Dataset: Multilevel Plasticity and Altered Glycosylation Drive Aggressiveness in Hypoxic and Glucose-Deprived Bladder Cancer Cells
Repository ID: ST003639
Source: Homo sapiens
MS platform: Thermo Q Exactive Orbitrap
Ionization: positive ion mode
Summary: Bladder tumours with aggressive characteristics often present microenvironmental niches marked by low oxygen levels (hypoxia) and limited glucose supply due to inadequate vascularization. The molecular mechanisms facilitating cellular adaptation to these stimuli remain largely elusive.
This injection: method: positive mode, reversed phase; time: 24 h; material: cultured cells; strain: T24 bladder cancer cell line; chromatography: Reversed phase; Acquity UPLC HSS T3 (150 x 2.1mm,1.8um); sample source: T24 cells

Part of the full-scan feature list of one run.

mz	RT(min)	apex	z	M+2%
167.9819	4.92	6.4e4	-	-
153.0328	4.94	2.9e5	-	-
261.1096	4.94	9.5e4	-	-
512.4754	4.94	8.5e4	-	-
108.0448	4.94	7.1e4	-	-
213.9830	4.94	6.8e4	-	-
199.1805	4.96	1.8e5	-	-
219.9724	4.96	7.2e4	-	-
219.1128	4.96	7.1e4	-	-
281.1650	4.96	7.1e4	-	-
159.1167	4.96	6.3e4	-	-
162.9737	4.96	6.1e4	-	-
181.1587	4.96	6.1e4	-	-
123.0554	4.96	5.6e4	-	-
296.9647	4.98	1.6e5	-	-
396.2589	4.98	9.4e4	-	-
167.1430	4.98	8.3e4	-	-
267.0789	5.01	1.9e5	-	-
82.0658	5.01	1.8e5	-	-
113.9317	5.01	1.7e5	-	-
329.9328	5.01	9.6e4	-	-
249.1846	5.01	7.4e4	-	-
295.9682	5.01	7.0e4	-	-
124.0870	5.01	6.4e4	-	-
84.0608	5.01	5.3e4	-	-
90.0090	5.03	3.3e5	-	-
148.4746	5.03	9.1e4	-	-
302.9139	5.03	7.5e4	-	-
225.1094	5.03	6.9e4	-	-
128.9713	5.03	6.7e4	-	-
245.9478	5.03	6.1e4	-	-
98.5075	5.03	6.0e4	-	-
185.1537	5.05	1.0e5	-	-
223.0966	5.05	1.0e5	-	-
85.0848	5.07	3.3e5	-	-
174.0918	5.07	1.5e5	-	-
197.0372	5.07	1.0e5	-	-
233.9666	5.07	9.6e4	-	-
128.5140	5.07	8.7e4	-	-
125.9815	5.07	7.2e4	-	-
71.9526	5.07	6.8e4	-	-
130.4919	5.07	6.3e4	-	-
145.9852	5.09	6.3e4	-	-
244.2634	5.11	1.7e5	-	-
154.9849	5.11	1.2e5	-	-
74.0329	5.11	8.3e4	-	-
192.9764	5.11	7.8e4	-	-
253.1797	5.11	7.2e4	-	-
127.9540	5.11	7.2e4	-	-
143.0454	5.11	5.9e4	-	-
243.9216	5.13	1.2e5	-	-
111.5412	5.13	9.0e4	-	-
163.4909	5.13	8.0e4	-	-
298.9252	5.13	7.3e4	-	-
136.0310	5.15	2.2e5	-	-
155.0015	5.15	1.6e5	-	-
113.9972	5.15	1.5e5	-	-
155.0429	5.15	1.4e5	-	-
223.9884	5.15	1.2e5	-	-
156.0106	5.15	1.1e5	-	-
102.0395	5.15	7.6e4	-	-
104.0091	5.15	7.2e4	-	-
164.1264	5.15	6.2e4	-	-
160.9869	5.15	6.1e4	-	-
82.0229	5.17	3.1e5	-	-
113.9709	5.17	2.1e5	-	-
108.0009	5.17	1.0e5	-	-
318.8864	5.17	1.0e5	-	-
219.9724	5.17	8.1e4	-	-
182.9996	5.17	7.9e4	-	-
117.0913	5.17	6.8e4	-	-
170.1539	5.17	6.0e4	-	-
99.0445	5.17	5.7e4	-	-
94.5460	5.19	2.8e5	-	-
136.0159	5.19	1.8e5	-	-
154.9836	5.19	1.2e5	-	-
100.0148	5.19	1.1e5	-	-
197.1537	5.19	1.0e5	-	-
249.9386	5.19	9.4e4	-	-
256.2633	5.19	8.6e4	-	-
168.9804	5.19	7.3e4	-	-
128.5139	5.19	6.8e4	-	-
102.0616	5.19	6.2e4	-	-
154.4858	5.21	1.1e5	-	-
179.1431	5.21	7.8e4	-	-
153.0545	5.21	6.6e4	-	-
124.0760	5.21	6.2e4	-	-
240.0994	5.24	1.8e5	-	-
184.0732	5.24	1.3e5	-	-
105.4925	5.24	1.0e5	-	-
126.0055	5.24	9.6e4	-	-
252.6414	5.26	1.1e5	-	-
101.9848	5.26	8.7e4	-	-
237.1847	5.26	8.3e4	-	-
247.6016	5.26	8.0e4	-	-
221.9439	5.26	6.3e4	-	-
266.1514	5.28	2.7e5	-	-
109.9896	5.28	1.2e5	-	-
225.0292	5.28	8.9e4	-	-
102.0402	5.28	7.0e4	-	-
537.1661	5.28	6.7e4	-	-
242.2841	5.30	1.7e5	-	-
154.9389	5.30	1.5e5	-	-
214.2529	5.30	1.5e5	-	-
211.1692	5.30	9.1e4	-	-
296.9712	5.30	9.1e4	-	-
102.0069	5.30	7.5e4	-	-
162.9737	5.30	6.8e4	-	-
102.0286	5.30	6.8e4	-	-
175.1481	5.30	6.5e4	-	-
170.9851	5.32	2.2e5	-	-
135.9792	5.32	2.0e5	-	-
155.0005	5.32	1.4e5	-	-
193.1588	5.32	1.3e5	-	-
152.0387	5.32	9.7e4	-	-
179.9856	5.32	8.9e4	-	-
158.9861	5.32	8.8e4	-	-
140.0213	5.32	8.2e4	-	-
98.5171	5.32	8.0e4	-	-
129.1274	5.32	7.3e4	-	-
167.9820	5.32	7.1e4	-	-
153.9983	5.32	6.8e4	-	-
181.1222	5.34	1.4e5	-	-
84.0609	5.34	5.5e4	-	-
113.9663	5.36	3.1e5	-	-
154.9952	5.36	3.1e5	-	-
90.0090	5.36	3.0e5	-	-
239.1641	5.36	1.3e5	-	-
166.9909	5.36	1.1e5	-	-
280.9930	5.36	1.1e5	-	-
401.8739	5.36	8.5e4	-	-
141.1272	5.36	6.4e4	-	-
98.5071	5.36	5.9e4	-	-
136.0310	5.43	2.0e5	-	-
298.1045	5.43	1.3e5	-	-
312.0292	5.43	1.3e5	-	-
440.5212	5.43	1.2e5	-	-
294.1162	5.43	1.1e5	-	-
248.6210	5.45	2.9e5	-	-
466.7388	5.45	2.8e5	-	-
302.1037	5.45	2.8e5	2	-
317.5790	5.45	2.8e5	-	-
261.1454	5.45	2.6e5	-	-
478.2332	5.45	2.5e5	-	-
446.2853	5.45	2.3e5	-	-
539.2055	5.45	2.3e5	-	-
451.2617	5.45	2.2e5	-	-
324.4760	5.45	2.0e5	-	-
269.1340	5.45	1.5e5	-	-
624.1531	5.45	1.4e5	-	-
269.6052	5.45	1.3e5	-	-
280.6421	5.45	1.2e5	-	-
253.1388	5.45	1.2e5	-	-
317.0800	5.45	1.2e5	-	-
550.2333	5.45	1.1e5	-	-
272.6534	5.45	1.1e5	-	-
229.0682	5.45	1.1e5	-	-
493.6984	5.45	1.1e5	-	-
484.2406	5.45	1.0e5	-	-
557.1919	5.45	7.7e4	-	-
108.0448	5.45	5.9e4	-	-
288.6281	5.47	3.2e5	-	-
309.5927	5.47	1.9e5	-	-
508.2522	5.47	1.4e5	-	-
329.8002	5.47	1.1e5	-	-
640.1257	5.47	9.9e4	-	-
289.0795	5.47	9.5e4	-	-
340.5590	5.47	8.4e4	-	-
560.2224	5.47	7.9e4	-	-
354.5567	5.47	7.8e4	-	-
183.1744	5.47	7.8e4	-	-
262.1252	5.47	6.7e4	-	-
128.5140	5.47	6.7e4	-	-
528.4986	5.47	6.5e4	-	-
348.5456	5.49	1.8e5	-	-
190.1589	5.49	6.9e4	-	-
348.0478	5.51	8.3e4	-	-
90.0090	5.53	2.2e5	-	-
207.1744	5.53	2.0e5	-	-
115.9644	5.53	1.9e5	-	-
149.1326	5.53	8.7e4	-	-
146.0386	5.53	6.9e4	-	-
105.0339	5.53	6.7e4	-	-
167.1431	5.55	8.2e4	-	-
136.0053	5.57	8.4e4	-	-
127.9540	5.57	7.1e4	-	-
261.8877	5.57	5.9e4	-	-
71.9526	5.57	5.6e4	-	-
110.0141	5.59	1.1e5	-	-
205.0172	5.59	1.0e5	-	-
125.9785	5.59	9.8e4	-	-
299.9130	5.59	9.8e4	-	-
272.9197	5.59	9.5e4	-	-
223.1692	5.59	9.1e4	-	-
102.0289	5.59	8.8e4	-	-
200.0832	5.59	8.2e4	-	-
276.8966	5.59	8.2e4	-	-
182.9713	5.59	8.1e4	-	-
183.0513	5.59	7.7e4	-	-
249.1849	5.59	7.4e4	-	-
